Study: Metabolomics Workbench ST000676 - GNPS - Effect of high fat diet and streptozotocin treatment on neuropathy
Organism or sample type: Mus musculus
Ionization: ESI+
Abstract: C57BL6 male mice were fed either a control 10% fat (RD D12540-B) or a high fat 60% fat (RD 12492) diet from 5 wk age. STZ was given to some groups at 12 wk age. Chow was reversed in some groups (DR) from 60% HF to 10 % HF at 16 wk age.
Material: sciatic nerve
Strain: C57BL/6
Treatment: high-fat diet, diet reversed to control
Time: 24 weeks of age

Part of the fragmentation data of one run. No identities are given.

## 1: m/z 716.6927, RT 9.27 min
(59.0631 : 15), (326.3822 : 1), (339.2907 : 2), (378.2718 : 1), (429.2936 : 1), (575.4854 : 1), (575.5049 : 1), (601.5094 : 2), (601.5338 : 1), (609.2612 : 1), (639.5857 : 1), (639.6291 : 1), (658.6480 : 1), (698.6672 : 1), (699.5056 : 2), (699.5982 : 10), (714.4041 : 1), (716.6930 : 100)

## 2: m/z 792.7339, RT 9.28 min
(184.0741 : 1), (466.5218 : 2), (466.5420 : 2), (605.5500 : 3), (606.5485 : 4), (607.5587 : 18), (651.5402 : 3), (691.6550 : 3), (696.5731 : 1), (705.7305 : 1), (732.5513 : 2), (734.5612 : 2), (734.6008 : 1), (756.6144 : 1), (775.5692 : 2), (790.1561 : 1), (790.1918 : 1), (792.7309 : 100)

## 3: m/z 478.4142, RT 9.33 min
(88.1131 : 100)

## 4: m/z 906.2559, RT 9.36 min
(207.0295 : 1), (221.0842 : 5), (281.0502 : 4), (341.0185 : 5), (355.0682 : 12), (429.0916 : 18), (503.1093 : 2), (504.3396 : 1), (628.6404 : 5), (717.6934 : 1), (847.6887 : 3), (847.7153 : 1), (870.7630 : 2), (871.7701 : 2), (889.2107 : 3), (900.7439 : 8), (900.7733 : 3), (906.2628 : 100)

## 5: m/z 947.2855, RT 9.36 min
(59.0623 : 4), (146.9756 : 2), (354.4221 : 2), (382.4450 : 18), (383.4432 : 15), (504.3405 : 3), (564.6074 : 2), (836.6331 : 7), (845.6835 : 3), (859.7007 : 9), (874.7220 : 4), (887.5930 : 6), (888.6698 : 3), (889.7330 : 8), (893.7281 : 2), (894.7178 : 13), (922.7842 : 16), (947.2814 : 100)

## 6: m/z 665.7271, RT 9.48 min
(88.1127 : 6), (578.6170 : 100), (607.6628 : 6), (665.7203 : 48)

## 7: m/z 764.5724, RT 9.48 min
(102.1291 : 6), (465.3942 : 11), (481.5612 : 7), (493.4246 : 100), (519.4411 : 29), (521.4568 : 37), (547.4687 : 38), (575.5051 : 13), (579.5382 : 15), (623.5040 : 5), (764.5729 : 63)

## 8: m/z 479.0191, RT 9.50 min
(88.1125 : 100), (89.1165 : 22)

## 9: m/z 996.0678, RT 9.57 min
(264.2678 : 6), (480.5494 : 15), (577.5740 : 5), (977.8571 : 100), (996.0702 : 12)

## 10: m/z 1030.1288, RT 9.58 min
(264.2702 : 5), (438.5021 : 13), (480.5487 : 100), (594.5764 : 10), (612.5933 : 31), (640.6264 : 4), (994.8704 : 7), (1012.8744 : 70), (1030.1296 : 21)

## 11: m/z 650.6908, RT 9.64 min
(59.0635 : 14), (592.6382 : 100), (650.6910 : 96)

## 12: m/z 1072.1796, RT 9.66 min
(480.5504 : 100), (1054.8979 : 7), (1072.1764 : 33)

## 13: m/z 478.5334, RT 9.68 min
(88.1131 : 100), (478.5337 : 73)

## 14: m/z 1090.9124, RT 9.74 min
(628.5983 : 10), (646.6116 : 14), (664.6255 : 3), (1072.9130 : 75), (1090.9076 : 100)

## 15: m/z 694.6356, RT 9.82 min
(470.3816 : 4), (579.5342 : 84), (582.5093 : 10), (606.6615 : 6), (607.6604 : 43), (694.6356 : 100)

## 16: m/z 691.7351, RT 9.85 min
(301.1394 : 31), (413.2659 : 100), (604.6406 : 14)

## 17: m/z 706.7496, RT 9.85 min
(184.0730 : 5), (193.2003 : 1), (312.3217 : 3), (340.3514 : 2), (408.4144 : 1), (508.5924 : 1), (591.5607 : 1), (605.6442 : 6), (618.6399 : 1), (619.6617 : 10), (629.5618 : 2), (648.7051 : 13), (671.7023 : 1), (675.6823 : 2), (688.7239 : 15), (689.6315 : 2), (689.7131 : 9), (706.7408 : 100)

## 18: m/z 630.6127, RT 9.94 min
(252.2706 : 2), (262.2487 : 2), (264.2655 : 21), (280.2626 : 2), (282.2791 : 1), (282.2982 : 1), (282.3145 : 2), (509.5786 : 25), (509.6165 : 1), (612.6138 : 5), (630.6158 : 100)

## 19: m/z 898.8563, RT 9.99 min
(508.5807 : 100), (599.4989 : 4), (600.5055 : 11), (601.5090 : 12), (881.7496 : 7)

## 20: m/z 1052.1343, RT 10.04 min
(264.2682 : 6), (508.5819 : 33), (633.6335 : 8), (1033.9218 : 100), (1052.1344 : 29)

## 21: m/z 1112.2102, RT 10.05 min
(508.5816 : 100), (1076.9353 : 15), (1094.9500 : 11), (1112.2134 : 25)

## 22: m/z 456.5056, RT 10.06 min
(300.3250 : 21), (301.3286 : 100), (302.3318 : 82), (330.3612 : 5), (357.3952 : 13), (358.3942 : 20), (456.5044 : 94)

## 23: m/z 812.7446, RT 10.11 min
(534.5972 : 100), (627.5331 : 4), (632.6372 : 5), (794.6827 : 8)

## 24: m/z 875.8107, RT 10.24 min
(573.4892 : 6), (574.4874 : 25), (575.4948 : 57), (576.5027 : 86), (577.5090 : 100), (578.5129 : 84), (579.5220 : 19), (580.5284 : 12), (600.5027 : 28), (601.5088 : 61), (602.5147 : 77), (603.5273 : 39), (604.5276 : 32), (689.6458 : 7), (690.6461 : 84), (840.7437 : 10), (858.7565 : 72), (872.9673 : 4)

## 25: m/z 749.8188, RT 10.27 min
(102.1281 : 19), (340.3574 : 4), (648.7014 : 91), (662.7162 : 31), (691.7426 : 4), (749.8170 : 100)

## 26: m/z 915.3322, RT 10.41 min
(609.8685 : 12), (610.8723 : 74), (611.8787 : 76), (612.8846 : 57), (613.8915 : 28), (614.8946 : 4), (915.3326 : 100)

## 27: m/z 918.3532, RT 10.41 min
(611.9021 : 6), (612.8839 : 35), (613.8899 : 100), (614.8975 : 35), (615.8932 : 6), (918.3500 : 76)

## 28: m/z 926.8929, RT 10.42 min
(536.6121 : 100), (599.5025 : 4), (601.5178 : 14), (627.5337 : 18), (629.5491 : 18), (909.7902 : 12)

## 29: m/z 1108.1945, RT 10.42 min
(536.6102 : 93), (1089.9768 : 5), (1108.1925 : 100)

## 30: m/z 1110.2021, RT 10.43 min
(536.6112 : 48), (537.6169 : 20), (538.6174 : 10), (1110.1869 : 100)

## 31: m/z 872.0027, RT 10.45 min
(184.0724 : 62), (480.4963 : 15), (481.5160 : 24), (537.6039 : 28), (573.4791 : 45), (574.4850 : 26), (575.5016 : 26), (592.6208 : 25), (592.6434 : 21), (592.6673 : 19), (593.6443 : 100), (593.6914 : 35), (599.4988 : 26), (600.5220 : 14), (601.5307 : 16), (687.6134 : 15), (853.7659 : 14), (854.7395 : 23)

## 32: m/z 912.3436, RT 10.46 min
(606.8447 : 7), (607.8551 : 90), (608.8618 : 91), (609.8671 : 100), (610.8740 : 78), (611.8815 : 50), (612.8817 : 38), (613.8922 : 13)

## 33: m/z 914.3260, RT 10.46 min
(608.8597 : 4), (609.8666 : 35), (610.8732 : 39), (611.8792 : 29), (612.8845 : 17), (613.8914 : 8), (914.3282 : 100)

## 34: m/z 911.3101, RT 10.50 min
(605.8586 : 1), (606.8499 : 13), (607.8561 : 17), (608.8622 : 17), (609.8699 : 13), (610.8697 : 10), (611.8859 : 6), (612.8829 : 5), (613.8895 : 1), (613.9118 : 1), (829.7191 : 2), (829.7573 : 1), (853.7081 : 1), (911.3101 : 100)

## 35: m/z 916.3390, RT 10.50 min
(610.8730 : 5), (611.8793 : 50), (612.8852 : 47), (613.8904 : 19), (614.8935 : 2), (916.3404 : 100)

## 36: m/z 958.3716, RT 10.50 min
(59.0638 : 5), (577.5312 : 2), (613.5717 : 1), (615.9061 : 1), (652.5315 : 1), (676.5470 : 1), (920.2877 : 1), (955.7161 : 3), (958.3721 : 100)

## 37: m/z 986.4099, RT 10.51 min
(86.0730 : 1), (88.1134 : 11), (102.1326 : 1), (578.5255 : 1), (603.5215 : 4), (918.2982 : 1), (986.4156 : 100)

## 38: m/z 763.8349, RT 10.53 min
(88.1134 : 4), (184.0709 : 10), (340.3580 : 12), (662.7099 : 9), (676.7297 : 100), (746.7691 : 6), (763.8253 : 77)

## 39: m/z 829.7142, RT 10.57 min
(550.6315 : 15), (551.6301 : 37), (573.4822 : 2), (631.6297 : 3), (649.6303 : 2), (811.6834 : 6), (811.8208 : 2), (829.7265 : 100)

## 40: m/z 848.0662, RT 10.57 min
(88.1108 : 7), (547.4799 : 19), (548.5002 : 6), (549.4878 : 25), (550.4824 : 19), (573.4838 : 7), (574.4883 : 28), (575.4923 : 28), (575.5196 : 19), (576.4827 : 14), (576.5120 : 24), (577.5056 : 17), (577.5436 : 12), (602.5094 : 15), (662.6185 : 56), (760.5962 : 9), (760.8320 : 100), (829.8679 : 11)

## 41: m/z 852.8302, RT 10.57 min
(551.5027 : 17), (552.5065 : 44), (553.5110 : 44), (577.5198 : 26), (578.5229 : 88), (579.5255 : 100)

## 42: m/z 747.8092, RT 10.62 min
(88.1132 : 1), (184.0775 : 2), (185.0765 : 1), (282.3152 : 1), (394.3602 : 2), (394.3965 : 1), (394.4074 : 1), (450.4390 : 2), (478.4999 : 1), (606.5507 : 5), (649.5213 : 2), (660.7047 : 11), (701.7570 : 1), (701.7918 : 1), (729.7758 : 1), (729.8114 : 3), (730.7195 : 1), (747.8078 : 100)

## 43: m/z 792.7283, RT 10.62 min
(264.2664 : 3), (340.3578 : 1), (341.3593 : 1), (605.5499 : 3), (606.5474 : 3), (607.5594 : 11), (612.6074 : 2), (630.6241 : 1), (651.5150 : 1), (651.5381 : 2), (691.6506 : 5), (691.7403 : 2), (691.7595 : 1), (704.7603 : 5), (705.7678 : 22), (734.5660 : 2), (775.7707 : 1), (792.7325 : 100)

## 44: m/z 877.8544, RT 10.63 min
(575.5027 : 12), (576.5067 : 22), (577.5173 : 71), (578.5203 : 100), (579.5328 : 8), (580.5364 : 14), (603.5333 : 50), (604.5367 : 83), (606.5502 : 7), (860.7777 : 10)

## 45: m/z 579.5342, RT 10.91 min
(301.1413 : 44), (577.8111 : 2), (579.5343 : 100)

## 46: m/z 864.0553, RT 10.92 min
(563.5381 : 47), (564.5435 : 100), (566.5570 : 7), (577.5131 : 6), (577.5370 : 4), (578.5236 : 17), (589.5588 : 36), (590.5602 : 82), (592.5793 : 6), (604.5382 : 7), (846.7991 : 26)

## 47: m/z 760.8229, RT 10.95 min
(184.0728 : 81), (760.8213 : 100)

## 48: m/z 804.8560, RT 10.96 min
(284.2956 : 4), (340.3564 : 4), (413.2633 : 6), (414.2701 : 5), (619.5563 : 3), (689.6434 : 32), (746.8094 : 59), (787.8267 : 5), (804.8569 : 100)

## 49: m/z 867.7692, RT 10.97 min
(579.5349 : 60), (580.5383 : 100)

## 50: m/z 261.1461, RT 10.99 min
(98.9764 : 100), (99.9831 : 31), (137.0983 : 17), (140.0020 : 14), (140.9778 : 15), (141.0036 : 21), (142.0339 : 15), (158.9888 : 27), (159.0355 : 17), (160.0022 : 36), (201.0054 : 22), (201.0596 : 49), (220.0895 : 21), (225.0910 : 12), (226.1461 : 19), (226.1977 : 12), (242.9695 : 15), (244.1346 : 41)

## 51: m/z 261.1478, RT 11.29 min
(98.9770 : 99), (99.9837 : 24), (120.9840 : 10), (140.0035 : 12), (141.0067 : 10), (152.1057 : 10), (158.9976 : 27), (159.0340 : 29), (159.9935 : 10), (160.0373 : 43), (200.0178 : 12), (200.9342 : 11), (201.0503 : 47), (201.0669 : 100), (203.0273 : 27), (219.1184 : 10), (242.9655 : 15), (242.9784 : 52)

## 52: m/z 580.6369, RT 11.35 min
(254.2841 : 2), (282.3164 : 3), (300.3259 : 4), (301.1401 : 51), (302.1441 : 52), (338.3772 : 5), (384.4201 : 21), (426.4648 : 41), (492.5523 : 5), (580.6414 : 100)

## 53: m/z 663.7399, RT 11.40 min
(383.1427 : 9), (439.1998 : 22), (495.2641 : 75), (551.3293 : 60), (607.3905 : 100)

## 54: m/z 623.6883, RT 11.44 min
(300.3260 : 100), (301.3299 : 88)

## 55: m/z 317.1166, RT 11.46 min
(88.1112 : 5), (102.1318 : 1), (196.9214 : 2), (256.9624 : 8), (256.9819 : 3), (299.1569 : 3), (300.2669 : 3), (317.1169 : 100)

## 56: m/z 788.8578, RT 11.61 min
(184.0727 : 16), (603.5330 : 20), (788.8563 : 100)

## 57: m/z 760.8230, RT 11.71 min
(184.0730 : 24), (760.8295 : 100)

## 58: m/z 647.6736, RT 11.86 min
(340.3900 : 82), (341.3931 : 100), (341.4229 : 10), (347.1878 : 10), (441.2809 : 14), (441.2972 : 25), (563.6422 : 10), (591.3959 : 22)

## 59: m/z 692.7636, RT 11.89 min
(244.2623 : 2), (272.2937 : 2), (282.3151 : 7), (286.3106 : 2), (300.3273 : 2), (301.1391 : 6), (302.1427 : 4), (312.3607 : 1), (328.3578 : 1), (413.2661 : 11), (414.2697 : 18), (520.5760 : 1), (538.5927 : 1), (577.5183 : 14), (604.6743 : 2), (692.7650 : 100)

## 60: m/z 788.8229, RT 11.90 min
(184.0727 : 21), (520.5443 : 3), (548.5791 : 2), (603.5349 : 33), (788.8261 : 100)
